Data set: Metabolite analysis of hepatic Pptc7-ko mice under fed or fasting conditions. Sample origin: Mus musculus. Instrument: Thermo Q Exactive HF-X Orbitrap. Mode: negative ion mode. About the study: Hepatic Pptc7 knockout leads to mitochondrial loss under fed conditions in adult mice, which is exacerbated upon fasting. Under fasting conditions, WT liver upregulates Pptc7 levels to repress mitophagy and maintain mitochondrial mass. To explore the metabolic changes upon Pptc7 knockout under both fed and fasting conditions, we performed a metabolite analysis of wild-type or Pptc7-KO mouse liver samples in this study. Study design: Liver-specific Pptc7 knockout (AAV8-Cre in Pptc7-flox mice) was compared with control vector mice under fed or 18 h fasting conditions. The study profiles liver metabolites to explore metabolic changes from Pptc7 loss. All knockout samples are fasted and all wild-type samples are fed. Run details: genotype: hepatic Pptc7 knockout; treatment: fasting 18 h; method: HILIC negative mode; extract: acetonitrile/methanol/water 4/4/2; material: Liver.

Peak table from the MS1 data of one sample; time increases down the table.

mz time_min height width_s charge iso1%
295.0966 10.49 2.8e6 4 1 10
112.0506 10.49 4.8e6 9 1 5
133.0132 10.49 3.3e6 4 - -
158.0814 10.49 2.2e6 4 - -
265.0674 10.49 1.7e6 4 - -
152.9854 10.49 1.6e6 4 - -
228.9963 10.49 9.2e5 4 - -
160.0606 10.50 2.5e6 4 - -
142.0500 10.50 2.1e6 4 1 8
165.0186 10.50 1.1e6 3 - -
140.0707 10.50 9.6e5 4 - -
157.0107 10.50 6.2e5 4 - -
114.0914 10.50 5.8e5 3 - -
301.9971 10.51 2.9e6 4 1 13
224.0536 10.51 1.0e6 4 - -
280.0491 10.51 8.0e5 4 - -
263.0704 10.51 6.4e5 4 - -
188.1046 10.52 2.7e6 7 1 13
248.9729 10.52 6.6e5 30 - -
378.0976 10.52 5.5e5 4 - -
210.0375 10.53 2.7e6 4 - -
251.0516 10.53 1.4e6 5 - -
216.9438 10.53 1.2e6 3 - -
272.8829 10.53 1.1e6 4 - -
439.9986 10.53 8.5e5 3 - -
285.9870 10.53 8.2e5 4 - -
344.0104 10.53 5.5e5 4 - -
399.1016 10.54 1.0e6 4 - -
273.0338 10.54 7.4e5 5 - -
272.0176 10.55 1.2e6 4 - -
231.0616 10.55 5.6e5 4 - -
100.0757 10.56 5.1e6 4 1 7
189.0533 10.56 3.0e6 5 - -
377.1199 10.56 2.6e6 4 1 18
266.0335 10.56 2.1e6 4 - -
126.0550 10.56 1.9e6 4 - -
188.6905 10.56 1.7e6 4 - -
187.4241 10.56 1.6e6 4 - -
116.0244 10.56 1.4e6 16 - -
199.0220 10.56 6.4e5 6 - -
270.0593 10.56 6.0e5 4 - -
171.0768 10.57 8.5e5 6 - -
188.8239 10.57 6.6e5 4 - -
249.0547 10.58 4.4e6 4 1 11
168.9803 10.58 2.3e6 7 - -
414.5462 10.58 2.1e6 3 2 42
808.1183 10.58 1.7e6 4 1 33
432.5759 10.58 7.2e5 3 2 42
417.1444 10.58 6.8e5 3 - -
830.1008 10.58 6.4e5 3 - -
135.8938 10.58 5.5e5 13 - -
518.0996 10.58 2.3e6 3 2 58
231.0982 10.58 2.0e6 4 - -
433.5388 10.58 1.8e6 3 2 30
457.1695 10.58 1.4e6 3 1 17
150.0334 10.58 1.3e6 4 - -
382.1001 10.58 1.1e6 4 - -
291.0767 10.58 1.1e6 4 - -
260.9707 10.58 1.1e6 4 - -
346.1075 10.58 6.6e5 5 - -
143.0340 10.59 2.4e6 4 - -
265.0191 10.59 1.4e6 4 - -
169.0070 10.59 1.3e6 4 - -
154.8761 10.59 6.6e5 5 - -
224.0406 10.59 6.1e5 3 - -
130.0500 10.60 2.0e6 5 - -
242.0514 10.60 1.5e6 3 - -
215.0322 10.60 1.1e6 4 - -
337.1007 10.60 9.9e5 4 - -
113.0234 10.61 1.1e6 7 - -
517.2080 10.61 9.4e5 4 - -
222.0615 10.61 6.3e5 4 - -
310.1018 10.62 4.1e6 5 1 13
270.1094 10.62 3.7e6 4 1 11
281.9774 10.62 2.9e6 4 - -
87.0077 10.62 2.0e6 4 - -
321.0488 10.62 1.2e6 3 - -
580.0462 10.62 1.2e6 3 - -
190.0148 10.62 1.2e6 5 - -
244.1299 10.62 1.1e6 4 - -
119.9750 10.62 1.1e6 5 - -
335.0792 10.62 8.1e5 2 - -
305.0445 10.62 8.0e5 8 - -
358.0965 10.62 7.8e5 4 - -
288.4425 10.62 7.6e5 4 - -
203.9996 10.62 7.4e5 4 - -
413.1348 10.62 5.9e5 3 - -
84.9501 10.63 4.8e6 3 - -
560.0811 10.63 4.8e6 3 1 20
481.0498 10.63 3.3e6 2 1 17
388.0453 10.63 3.0e6 3 1 21
191.0189 10.63 1.8e6 6 - -
287.8036 10.63 1.6e6 4 - -
348.0868 10.63 1.3e6 5 - -
577.2471 10.63 1.2e6 3 - -
226.1192 10.63 1.1e6 5 - -
91.0291 10.63 9.7e5 9 - -
207.9371 10.63 8.9e5 3 - -
288.4319 10.63 8.0e5 4 - -
137.9857 10.63 7.6e5 4 - -
213.0068 10.63 6.0e5 3 - -
232.0823 10.63 5.8e5 3 - -
209.0298 10.63 5.6e5 4 - -
85.0284 10.64 4.5e6 4 - -
103.0390 10.64 4.4e6 4 1 5
251.0033 10.64 4.2e6 3 - -
75.0077 10.64 2.5e6 4 - -
392.5650 10.64 2.1e6 3 2 41
195.9051 10.64 1.9e6 3 - -
250.0071 10.64 1.0e6 3 - -
165.0396 10.64 9.0e5 5 - -
272.8829 10.64 8.7e5 3 - -
78.9579 10.64 7.9e5 4 - -
246.9547 10.64 7.6e5 4 - -
88.9869 10.64 6.6e5 3 - -
196.9025 10.64 6.3e5 3 - -
605.1078 10.64 5.7e5 4 - -
389.5160 10.65 3.6e6 3 2 26
202.9775 10.65 3.1e6 3 - -
328.9807 10.65 1.4e6 3 - -
116.0343 10.65 1.3e6 5 - -
425.5684 10.65 1.2e6 4 2 41
111.0077 10.65 1.1e6 3 - -
152.0013 10.65 6.1e5 5 - -
280.9556 10.65 5.9e5 3 - -
557.0800 10.65 5.7e5 6 - -
138.9696 10.66 3.7e6 3 - -
163.0239 10.66 1.7e6 5 - -
124.9999 10.66 1.4e6 3 - -
350.5275 10.66 1.4e6 3 - -
563.0680 10.66 8.4e5 3 - -
111.0189 10.66 7.5e5 4 - -
595.2031 10.66 7.1e5 2 - -
494.0471 10.66 6.8e5 3 - -
762.0284 10.66 6.6e5 2 - -
101.0597 10.66 6.5e5 7 - -
644.0296 10.66 6.1e5 4 - -
216.0507 10.66 6.0e5 9 - -
406.0013 10.67 3.1e6 4 1 21
205.0711 10.67 3.0e6 4 - -
378.0864 10.67 1.3e6 3 - -
112.0391 10.67 8.7e5 2 - -
190.0350 10.67 6.0e5 6 - -
136.9903 10.68 3.7e6 5 - -
366.0432 10.68 2.7e6 6 - -
166.0171 10.68 1.8e6 7 - -
177.0396 10.68 1.3e6 5 - -
431.0908 10.68 8.0e5 6 - -
304.7745 10.68 7.7e5 5 - -
307.3866 10.68 6.7e5 5 - -
448.1130 10.68 6.6e5 5 - -
325.9908 10.68 5.6e5 3 - -
357.1037 10.69 1.9e6 7 - -
468.1286 10.69 1.5e6 5 - -
262.0932 10.69 1.5e6 4 - -
344.0320 10.69 1.4e6 6 - -
177.0331 10.69 1.4e6 5 - -
260.0881 10.69 1.4e6 4 - -
410.0502 10.69 9.1e5 5 - -
242.0777 10.69 8.0e5 5 - -
307.6720 10.69 7.9e5 4 - -
390.0383 10.69 7.0e5 2 - -
112.0394 10.70 3.8e6 4 - -
138.9697 10.70 2.1e6 3 - -
306.4309 10.70 1.6e6 5 - -
237.0361 10.70 1.0e6 4 - -
197.0560 10.70 7.0e5 4 - -
153.0660 10.70 5.6e5 5 - -
228.0986 10.71 2.8e6 5 - -
160.0065 10.71 2.4e6 5 - -
210.0878 10.71 2.3e6 5 - -
303.6180 10.71 6.1e5 3 - -
179.0454 10.71 5.5e5 5 - -
635.1429 10.71 2.6e6 5 1 30
143.0452 10.71 2.3e6 5 - -
329.0611 10.71 1.4e6 6 - -
241.0491 10.71 1.1e6 4 - -
125.0346 10.71 6.0e5 4 - -
146.0581 10.72 3.7e6 4 - -
101.0710 10.72 2.6e6 5 - -
291.1317 10.72 1.2e6 4 - -
129.0377 10.72 9.2e5 5 - -
109.0397 10.72 8.0e5 4 - -
82.0288 10.72 7.2e5 6 - -
84.0444 10.72 6.7e5 6 - -
412.5336 10.73 4.9e6 3 2 31
421.5390 10.73 1.1e6 3 - -
227.0644 10.74 3.4e6 5 - -
313.1128 10.74 1.3e6 4 - -
143.0339 10.74 1.1e6 5 - -
113.0234 10.74 1.0e6 5 - -
808.0644 10.74 9.4e5 3 - -
788.0901 10.74 7.7e5 4 - -
377.0331 10.74 7.0e5 3 - -
451.5227 10.74 6.4e5 3 - -
101.0234 10.75 4.5e6 10 1 6
319.0265 10.75 1.8e6 6 1 16
253.0495 10.75 1.5e6 5 - -
393.5411 10.75 1.5e6 4 - -
99.0441 10.75 8.7e5 4 - -
